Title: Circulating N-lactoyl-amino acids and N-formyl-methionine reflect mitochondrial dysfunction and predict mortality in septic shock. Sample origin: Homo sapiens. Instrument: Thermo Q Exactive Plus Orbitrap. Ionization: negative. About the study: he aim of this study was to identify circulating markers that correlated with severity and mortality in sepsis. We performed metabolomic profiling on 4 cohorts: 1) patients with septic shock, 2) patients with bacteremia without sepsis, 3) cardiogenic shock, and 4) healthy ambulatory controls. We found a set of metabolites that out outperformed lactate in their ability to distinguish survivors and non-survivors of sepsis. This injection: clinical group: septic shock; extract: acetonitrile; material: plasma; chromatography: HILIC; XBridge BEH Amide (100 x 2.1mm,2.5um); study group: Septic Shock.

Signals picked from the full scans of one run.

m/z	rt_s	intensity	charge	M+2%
362.982	351	2.9e5	-	-
920.045	351	2.4e5	2	-
903.507	351	2.0e5	-	-
374.015	351	1.9e5	-	-
371.015	351	1.7e5	-	-
444.985	351	1.4e5	-	-
109.986	351	1.1e5	-	-
697.998	352	1.0e6	-	-
483.133	352	9.5e5	-	-
455.014	352	8.6e5	-	-
423.112	352	5.7e5	-	-
862.003	352	3.7e5	2	-
686.018	352	3.3e5	-	-
117.019	352	3.1e5	-	-
280.979	352	2.2e5	-	-
140.009	352	2.0e5	-	-
553.014	352	2.0e5	-	-
140.998	353	1.1e6	-	-
387.047	353	7.4e5	-	-
141.006	353	7.2e5	-	-
305.198	353	5.7e5	-	-
223.035	353	3.4e5	-	-
113.993	353	3.4e5	-	-
141.964	353	1.6e5	-	-
167.044	354	9.7e5	-	-
249.047	354	8.4e5	-	-
140.993	354	7.8e5	-	-
413.053	354	6.3e5	-	-
128.035	354	4.8e5	-	-
495.056	354	4.5e5	-	-
801.087	354	3.3e5	-	-
387.283	354	2.9e5	-	-
577.060	354	2.8e5	-	-
524.996	354	1.3e5	-	-
637.080	355	8.9e5	-	-
961.047	355	8.5e5	-	-
305.038	355	7.9e5	-	-
127.051	355	7.2e5	-	-
719.084	355	6.1e5	-	-
331.050	355	5.4e5	-	-
210.050	355	2.9e5	-	-
511.027	355	1.7e5	-	-
838.544	355	1.6e5	-	-
698.025	355	1.3e5	-	-
70.451	355	1.2e5	-	-
82.003	356	8.5e5	-	-
305.047	356	4.8e5	-	-
223.029	356	4.6e5	-	-
318.068	356	2.9e5	-	-
174.037	356	2.4e5	-	-
944.006	356	2.3e5	-	-
331.000	356	1.3e5	-	-
90.019	356	1.2e5	-	-
236.065	358	1.1e6	-	-
838.042	358	3.4e5	-	-
155.033	358	3.3e5	-	-
258.047	358	2.8e5	-	-
879.545	358	2.5e5	2	-
743.045	358	2.3e5	-	-
701.023	358	2.2e5	-	-
432.047	358	2.1e5	-	-
188.104	358	1.4e5	-	-
340.051	358	1.3e5	-	-
435.058	359	1.0e6	-	-
104.036	359	8.2e5	-	-
141.036	359	7.8e5	-	-
517.061	359	7.4e5	-	-
141.042	359	5.6e5	-	-
599.064	359	4.5e5	-	-
268.042	359	3.0e5	-	-
350.045	359	2.8e5	-	-
147.030	359	2.7e5	-	-
681.066	359	2.7e5	-	-
962.050	359	2.4e5	-	-
172.033	359	2.2e5	-	-
173.068	359	1.8e5	-	-
514.051	359	1.5e5	-	-
131.046	360	8.4e5	-	-
213.049	360	8.1e5	-	-
239.077	360	3.1e5	-	-
211.030	360	2.3e5	-	-
188.045	360	2.2e5	-	-
377.055	360	2.0e5	-	-
73.002	360	1.5e5	-	-
293.034	360	1.2e5	-	-
803.962	361	4.7e5	-	-
295.052	361	2.1e5	-	-
319.052	362	4.5e5	-	-
375.037	362	1.6e5	-	-
237.049	363	8.5e5	-	-
357.042	363	5.4e5	-	-
223.005	363	2.8e5	-	-
307.115	364	3.2e5	-	-
228.049	366	6.1e5	-	-
332.035	366	4.9e5	-	-
338.095	366	3.8e5	-	-
102.056	366	2.6e5	-	-
286.973	366	1.7e5	-	-
389.118	366	1.6e5	-	-
455.129	367	8.7e5	-	-
256.092	367	8.2e5	-	-
174.088	367	8.0e5	-	-
250.081	367	7.7e5	-	-
168.078	367	7.3e5	-	-
131.083	367	6.5e5	-	-
354.994	367	6.2e5	-	-
374.979	367	5.7e5	-	-
448.112	367	4.4e5	-	-
414.037	367	4.3e5	-	-
367.106	367	3.7e5	-	-
456.982	367	3.6e5	-	-
376.976	367	3.1e5	-	-
420.098	367	3.0e5	-	-
423.112	367	2.6e5	-	-
414.087	367	1.9e5	-	-
458.979	367	1.9e5	-	-
332.084	367	1.8e5	-	-
425.128	368	7.5e5	-	-
386.770	368	2.2e5	-	-
774.941	368	2.2e5	-	-
126.006	368	1.5e5	-	-
123.956	368	1.1e5	-	-
125.005	369	8.3e5	-	-
127.997	369	8.0e5	-	-
450.980	369	4.8e5	-	-
212.075	369	2.5e5	-	-
802.953	369	2.4e5	-	-
598.955	369	2.3e5	-	-
412.992	369	1.8e5	-	-
292.003	369	1.4e5	-	-
136.033	369	1.3e5	-	-
346.019	370	1.1e6	1	-
141.036	370	1.0e6	-	-
141.000	370	7.8e5	-	-
532.983	370	7.4e5	-	-
141.029	370	7.0e5	-	-
141.040	370	6.9e5	-	-
606.971	370	2.6e5	-	-
856.944	370	2.1e5	-	-
554.040	370	1.9e5	-	-
141.063	370	1.7e5	-	-
312.823	370	1.2e5	-	-
264.016	371	6.6e5	-	-
698.499	371	4.2e5	2	-
845.465	371	2.0e5	-	-
763.964	371	1.7e5	-	-
354.016	371	1.7e5	-	-
166.993	371	1.4e5	-	-
117.259	371	1.1e5	-	-
182.013	372	8.3e5	-	-
223.011	372	7.6e5	-	-
657.499	372	4.9e5	-	-
721.959	372	4.8e5	2	-
100.010	372	4.0e5	-	-
628.478	372	3.2e5	-	-
328.000	372	1.7e5	-	-
82.114	372	1.7e5	-	-
512.987	372	1.6e5	-	-
140.009	372	1.6e5	-	-
101.011	372	1.1e5	-	-
844.964	374	1.1e6	1	-
668.977	374	1.1e6	-	-
926.967	374	1.0e6	1	-
985.008	374	9.0e5	-	-
696.989	374	8.7e5	-	-
82.003	374	8.4e5	-	-
780.000	374	8.2e5	2	-
586.974	374	8.1e5	2	-
961.047	374	7.4e5	1	-
832.983	374	6.8e5	-	-
635.991	374	5.4e5	-	-
223.132	374	5.1e5	-	-
594.990	374	4.7e5	-	-
534.017	374	4.5e5	-	-
575.495	374	4.1e5	-	-
768.021	374	4.0e5	-	-
79.452	374	4.0e5	-	-
387.278	374	3.9e5	-	-
81.991	374	3.8e5	-	-
710.481	374	3.8e5	-	-
729.975	374	3.8e5	-	-
553.988	374	3.4e5	-	-
619.019	374	3.3e5	-	-
920.045	374	3.2e5	-	-
950.927	374	3.2e5	-	-
128.005	374	2.9e5	-	-
804.464	374	2.7e5	-	-
891.023	374	2.6e5	-	-
183.014	374	2.6e5	-	-
73.002	374	2.4e5	-	-
616.020	374	2.3e5	-	-
686.017	374	2.2e5	-	-
942.997	374	2.1e5	-	-
897.945	374	2.0e5	-	-
210.000	374	1.7e5	-	-
636.493	374	1.6e5	-	-
115.076	374	1.3e5	-	-
70.451	374	1.3e5	-	-
223.009	375	9.4e5	-	-
762.961	375	9.3e5	-	-
791.982	375	8.3e5	-	-
209.004	375	8.1e5	-	-
452.014	375	7.7e5	-	-
70.340	375	7.2e5	-	-
778.992	375	5.5e5	-	-
411.991	375	5.4e5	-	-
862.002	375	4.9e5	-	-
222.911	375	4.8e5	-	-
885.964	375	4.3e5	-	-
751.482	375	3.9e5	2	-
76.257	375	3.6e5	-	-
860.995	375	3.5e5	-	-
850.023	375	3.4e5	-	-
106.986	375	3.1e5	-	-
688.973	375	3.1e5	-	-
821.504	375	2.8e5	-	-
97.027	375	2.7e5	-	-
96.759	375	2.4e5	-	-
833.485	375	2.4e5	-	-
967.966	375	2.3e5	-	-
897.508	375	2.3e5	-	-
265.017	375	2.2e5	-	-
140.998	376	1.0e6	-	-
614.986	376	9.2e5	-	-
141.028	376	8.7e5	-	-
680.958	376	8.2e5	1	-
141.037	376	7.7e5	-	-
142.996	376	7.4e5	-	-
533.991	376	6.3e5	-	-
545.972	376	4.4e5	-	-
647.972	376	4.2e5	-	-
144.025	376	3.5e5	-	-
884.956	376	2.8e5	-	-
108.007	376	2.6e5	-	-
565.969	376	2.1e5	-	-
868.924	376	2.1e5	-	-
126.017	376	1.5e5	-	-
413.171	377	1.0e6	-	-
745.051	377	4.5e5	-	-
368.977	377	4.5e5	-	-
129.056	377	1.2e5	-	-
113.024	378	1.1e6	-	-
119.035	378	9.1e5	-	-
403.146	378	9.0e5	-	-
71.014	378	7.7e5	-	-
125.024	378	7.0e5	-	-
185.076	378	6.7e5	-	-
104.036	378	5.9e5	-	-
143.035	378	5.7e5	-	-
166.984	378	5.6e5	-	-
221.067	378	5.5e5	-	-
149.045	378	5.4e5	-	-
621.037	378	4.2e5	1	-
118.041	378	4.0e5	-	-
72.993	378	3.3e5	-	-
97.030	378	3.3e5	-	-
117.018	378	3.2e5	-	-
687.009	378	2.8e5	-	-
539.033	378	2.7e5	-	-
357.030	378	2.0e5	-	-
261.059	378	1.8e5	-	-
703.040	378	1.8e5	-	-
74.024	378	1.8e5	-	-
605.005	378	1.6e5	-	-
164.978	378	1.5e5	-	-
123.048	378	1.4e5	-	-
74.025	378	1.4e5	-	-
80.012	378	1.3e5	-	-
649.095	379	9.4e5	1	34
671.077	379	7.9e5	1	-
693.059	379	6.3e5	1	42
457.030	379	2.7e5	-	-
733.051	379	2.0e5	-	-
395.056	379	1.9e5	-	-
775.062	379	1.4e5	-	-
293.176	379	1.4e5	-	-
99.045	379	9.0e4	-	-
627.113	381	8.3e5	1	28
146.046	381	5.7e5	-	-
129.019	381	5.7e5	-	-
100.986	381	5.6e5	-	-
115.004	381	3.3e5	-	-
132.030	381	2.6e5	-	-
122.025	381	2.6e5	-	-
379.101	381	2.6e5	-	-
351.009	381	2.3e5	-	-
201.026	381	2.0e5	-	-
431.023	381	1.9e5	-	-
261.073	381	1.4e5	-	-
78.265	381	1.2e5	-	-
174.041	381	1.2e5	-	-
163.025	381	1.0e5	-	-
160.061	381	9.8e4	-	-
141.042	381	9.2e4	-	-
110.009	381	9.1e4	-	-
116.035	381	8.5e4	-	-
103.004	381	8.0e4	-	-
286.105	381	6.6e4	-	-
185.057	381	5.0e4	-	-
445.092	382	5.9e5	1	-
467.074	382	1.6e5	-	-
203.068	382	8.7e4	-	-
187.025	382	8.1e4	-	-
175.061	382	6.2e4	-	-
217.049	382	5.1e4	-	-
134.047	382	4.8e4	-	-
396.115	383	5.6e5	1	-
230.013	383	3.9e5	-	-
112.937	384	4.4e5	-	-
279.072	384	1.3e5	-	-
101.025	385	6.7e5	-	-
83.025	385	6.6e5	-	-
270.943	385	1.4e5	-	-
255.048	385	1.1e5	-	-
182.989	385	8.4e4	-	-
392.938	385	6.5e4	-	-
114.980	385	5.4e4	-	-
92.035	387	8.6e5	-	-
233.078	387	5.0e5	1	-
215.068	387	4.6e5	1	-
204.971	387	3.9e5	-	-
286.974	387	2.8e5	-	-
171.041	387	2.8e5	-	-
255.060	387	1.7e5	-	-
434.949	387	1.2e5	-	-
352.946	387	1.2e5	-	-
144.976	387	9.6e4	-	-
277.042	387	7.3e4	-	-
211.034	387	7.1e4	-	-
126.031	387	6.7e4	-	-
220.945	387	6.3e4	-	-
188.939	387	6.2e4	-	-
310.935	387	5.4e4	-	-
146.966	387	4.9e4	-	-
189.052	387	4.7e4	-	-
598.955	387	4.7e4	-	-
353.149	388	5.6e5	-	-
416.145	388	3.2e5	-	-
325.114	388	2.2e5	-	-
229.094	388	1.8e5	-	-
140.963	388	1.5e5	-	-
389.126	388	1.4e5	-	-
257.126	388	1.1e5	-	-
285.990	388	9.7e4	-	-
435.152	388	8.6e4	-	-
352.146	388	7.8e4	-	-
335.139	388	7.2e4	-	-
508.219	388	7.0e4	-	-
262.955	388	6.6e4	-	-
673.231	388	5.1e4	-	-
474.941	388	5.1e4	-	-
162.960	388	4.8e4	-	-
415.142	388	4.4e4	-	-
391.123	388	4.3e4	-	-
268.086	389	2.8e5	1	-
154.947	389	6.4e4	-	-
106.041	389	5.0e4	-	-
194.906	390	2.8e5	-	-
344.006	390	2.7e5	-	-
322.941	390	1.5e5	-	-
318.020	390	8.7e4	-	-
404.944	390	6.8e4	-	-
388.913	390	6.1e4	-	-
112.937	392	1.1e6	-	-
88.988	392	8.6e5	-	-
97.960	392	7.7e5	-	-
282.948	392	3.5e5	-	-
274.105	392	2.3e5	-	-
240.938	392	2.2e5	-	-
402.805	392	2.1e5	-	-
180.943	392	9.2e4	-	-
114.933	392	9.0e4	-	-
433.002	392	8.8e4	-	-
180.959	392	5.8e4	-	-
101.061	393	9.3e5	-	-
336.859	393	8.7e5	-	-
178.963	393	8.3e5	-	-
238.892	393	7.9e5	-	-
456.808	393	5.9e5	-	-
260.873	393	5.1e5	-	-
632.205	393	3.3e5	1	-
218.905	393	3.1e5	-	-
358.841	393	3.1e5	-	-
380.823	393	2.4e5	-	-
478.790	393	2.1e5	-	-
411.020	393	2.0e5	1	-
120.938	393	1.7e5	-	-
451.117	393	1.5e5	-	-
134.916	393	1.1e5	-	-
136.953	393	1.1e5	-	-
394.006	393	8.4e4	-	-
352.833	393	7.6e4	-	-
240.888	393	7.5e4	-	-
374.815	393	6.9e4	-	-
217.909	393	5.6e4	-	-
161.948	393	5.4e4	-	-
102.038	393	5.2e4	-	-
88.988	394	9.0e5	-	-
230.031	394	1.9e5	-	-
232.883	394	1.5e5	-	-
